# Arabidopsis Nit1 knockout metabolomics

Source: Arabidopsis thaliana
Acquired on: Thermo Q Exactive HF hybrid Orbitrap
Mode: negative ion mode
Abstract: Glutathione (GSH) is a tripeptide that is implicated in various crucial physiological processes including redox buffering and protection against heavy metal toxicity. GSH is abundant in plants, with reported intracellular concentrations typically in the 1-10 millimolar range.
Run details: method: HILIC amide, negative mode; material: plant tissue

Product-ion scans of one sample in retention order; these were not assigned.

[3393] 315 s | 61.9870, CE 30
61.9870|1000

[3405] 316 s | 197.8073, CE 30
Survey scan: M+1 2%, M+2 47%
61.9869|44
153.8982|11
160.8413|384
162.8383|982
197.8075|1000

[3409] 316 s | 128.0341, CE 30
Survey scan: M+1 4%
82.0285|26
128.0342|1000

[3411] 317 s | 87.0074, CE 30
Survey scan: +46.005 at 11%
66.0549|104
70.4021|116
87.0075|1000

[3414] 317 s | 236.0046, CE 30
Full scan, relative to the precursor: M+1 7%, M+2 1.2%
61.9870|1000
142.9977|115

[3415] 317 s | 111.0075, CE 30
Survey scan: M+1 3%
52.6095|28
54.2955|21
55.0176|263
66.8554|20
71.1088|25
79.4861|21
83.0126|1000
111.0077|158

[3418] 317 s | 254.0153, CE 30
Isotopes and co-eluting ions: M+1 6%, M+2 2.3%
61.9870|1000

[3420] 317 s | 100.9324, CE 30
57.0335|27
71.9039|26
73.0282|92
100.9324|1000

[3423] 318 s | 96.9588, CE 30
79.9561|62
96.9589|1000

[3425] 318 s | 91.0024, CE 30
58.9520|885
62.2940|908
67.2564|897
88.2926|1000

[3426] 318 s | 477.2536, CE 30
74.9898|12
79.9560|18
95.9511|324
96.9588|1000
154.0527|11
446.0461|45

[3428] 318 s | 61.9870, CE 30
61.9870|1000

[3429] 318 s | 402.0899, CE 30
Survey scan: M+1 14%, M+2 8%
59.0126|12
64.9690|11
71.0127|11
74.9897|440
79.9561|128
80.9639|13
85.0283|22
95.9510|423
96.9588|1000
101.0232|14
160.0793|44
195.0330|14
209.0315|13
241.0024|25
259.0132|48
274.9905|25
402.0899|645

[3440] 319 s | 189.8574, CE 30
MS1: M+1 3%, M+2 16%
61.9870|148
143.8642|1000
161.8748|491
189.8575|133

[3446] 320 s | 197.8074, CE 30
61.9870|16
160.8412|380
162.8382|995
197.8074|1000

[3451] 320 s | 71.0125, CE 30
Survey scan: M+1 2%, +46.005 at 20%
53.0019|108
56.0472|6
68.9968|35
71.0125|1000

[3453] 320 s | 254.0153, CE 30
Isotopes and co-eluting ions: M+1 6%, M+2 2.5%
61.9870|1000

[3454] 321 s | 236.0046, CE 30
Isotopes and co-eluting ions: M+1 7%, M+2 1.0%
61.9870|1000
142.9975|109
173.0083|11

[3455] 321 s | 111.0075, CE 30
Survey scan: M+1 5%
55.0176|246
69.8855|16
83.0126|1000
111.0077|177

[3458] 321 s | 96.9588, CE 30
78.9578|13
79.9562|59
96.9589|1000

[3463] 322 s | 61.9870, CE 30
61.9870|1000

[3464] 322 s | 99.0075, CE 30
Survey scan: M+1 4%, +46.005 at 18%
53.0019|45
68.9968|12
71.0125|1000
99.0076|93

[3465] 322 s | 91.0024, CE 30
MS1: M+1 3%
64.4217|902
65.8898|1000

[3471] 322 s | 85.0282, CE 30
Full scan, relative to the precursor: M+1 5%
55.0176|1000
57.0332|422

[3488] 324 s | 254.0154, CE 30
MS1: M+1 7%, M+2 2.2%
61.9870|1000
142.9978|11

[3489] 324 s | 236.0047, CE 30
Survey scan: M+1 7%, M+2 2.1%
61.9870|1000
142.9977|109
173.0087|13

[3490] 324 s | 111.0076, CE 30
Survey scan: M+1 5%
54.5292|14
55.0176|262
83.0126|1000
111.0076|193

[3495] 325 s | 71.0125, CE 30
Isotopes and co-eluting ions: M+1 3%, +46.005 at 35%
53.0019|125
68.9969|37
71.0125|1000

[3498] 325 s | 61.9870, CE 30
61.9870|1000

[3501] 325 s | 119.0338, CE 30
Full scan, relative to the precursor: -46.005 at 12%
59.0125|1000
119.0336|97

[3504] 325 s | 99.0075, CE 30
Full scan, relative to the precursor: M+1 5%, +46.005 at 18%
53.0019|20
68.9970|13
71.0125|1000
72.9811|10
99.0076|115

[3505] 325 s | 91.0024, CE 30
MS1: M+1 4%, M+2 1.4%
53.4979|866
59.4336|968
64.8048|1000
65.3709|874
71.5656|782
74.1630|810

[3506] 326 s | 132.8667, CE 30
71.0125|630
72.9918|144
89.0231|79
115.0026|1000
132.8668|639

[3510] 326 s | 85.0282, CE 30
55.0176|1000
67.0891|412
73.9520|495
75.1010|505

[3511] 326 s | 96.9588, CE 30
78.9578|14
79.9561|59
96.9589|1000

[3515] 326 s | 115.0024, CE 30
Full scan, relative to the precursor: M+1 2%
51.8078|68
56.6020|57
71.0125|1000
74.4882|58
85.4249|61
87.6090|62

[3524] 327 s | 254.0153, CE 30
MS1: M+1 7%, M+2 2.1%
61.9870|1000
142.9972|13

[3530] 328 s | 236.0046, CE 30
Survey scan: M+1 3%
61.9870|1000
142.9978|101

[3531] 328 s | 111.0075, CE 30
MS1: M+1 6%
54.9535|34
55.0176|281
59.9906|32
83.0125|1000
111.0074|216

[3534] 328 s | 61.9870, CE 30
61.9870|1000
